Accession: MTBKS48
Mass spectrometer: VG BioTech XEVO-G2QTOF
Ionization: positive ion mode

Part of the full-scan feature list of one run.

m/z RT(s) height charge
141.959 152 4.3e2 -
171.992 152 3.5e2 -
341.136 152 4.4e2 -
253.066 152 4.4e2 -
130.967 152 7.6e2 -
319.133 152 4.7e2 -
225.077 153 6.9e2 -
128.143 153 4.7e2 -
166.089 153 4.5e2 -
182.986 153 7.5e2 -
301.134 153 3.9e2 -
116.071 154 4.9e2 -
171.993 154 3.9e2 -
70.067 154 4.1e2 -
112.076 155 9.3e2 -
139.087 155 6.7e2 -
130.968 155 5.3e2 -
301.137 155 4.7e2 -
337.103 155 6.6e2 -
169.976 155 5.6e2 -
182.987 155 4.9e2 -
125.023 155 4.9e2 -
182.985 155 5.2e2 1
169.978 156 6.7e2 -
199.061 156 4.3e2 -
469.231 156 4.4e2 -
199.057 156 3.6e2 -
155.070 156 4.5e2 -
394.094 156 3.8e2 -
207.068 156 4.7e2 -
182.983 156 5.8e2 -
400.146 158 1.0e3 1
239.098 158 6.2e2 -
240.090 158 5.8e2 -
128.955 159 3.9e2 -
154.991 159 4.4e2 -
141.959 159 4.1e2 -
351.079 160 3.9e2 -
182.987 160 4.0e2 -
130.966 160 7.1e2 -
198.074 160 4.1e2 -
342.213 160 6.2e2 -
342.218 160 5.1e2 -
350.063 161 7.1e2 -
319.139 161 7.6e2 -
171.992 161 3.6e2 -
182.988 161 4.9e2 -
261.059 162 4.6e2 -
138.055 162 3.9e2 -
386.108 162 3.6e2 -
285.999 163 4.3e2 -
130.050 163 3.6e2 -
136.062 163 7.5e2 -
198.994 163 5.8e2 -
161.062 163 4.4e2 -
299.100 163 4.2e2 -
284.992 164 4.3e2 -
434.008 164 4.6e2 -
485.126 164 5.2e2 -
213.035 164 4.5e2 -
154.991 164 5.0e2 -
198.991 164 4.2e2 -
231.168 164 4.8e2 -
240.053 164 4.0e2 -
207.066 164 3.8e2 -
434.016 164 4.4e2 1
128.953 165 5.3e2 -
239.148 165 4.1e2 -
133.067 166 4.0e2 -
116.071 166 3.9e2 -
207.064 166 4.1e2 -
141.958 166 4.6e2 -
251.150 167 4.0e2 -
171.992 167 4.6e2 -
263.106 167 4.3e2 -
128.950 168 7.6e2 -
154.990 168 4.6e2 -
169.978 168 8.9e2 -
394.164 168 7.4e2 -
229.152 168 3.8e2 -
130.966 168 6.9e2 -
169.981 169 5.6e2 -
250.144 169 3.5e2 -
118.065 170 4.5e2 -
394.160 170 3.6e2 -
169.977 170 5.8e2 -
192.066 170 7.1e2 -
128.950 170 6.2e2 -
130.065 170 4.7e2 -
141.959 170 4.0e2 -
237.087 170 7.9e2 -
170.060 170 8.7e2 -
277.160 170 4.8e2 -
118.066 170 4.0e2 -
281.101 171 7.5e2 -
237.083 171 7.3e2 -
209.091 171 3.6e2 -
182.986 171 7.3e2 -
529.238 171 5.1e2 -
221.091 171 3.6e2 -
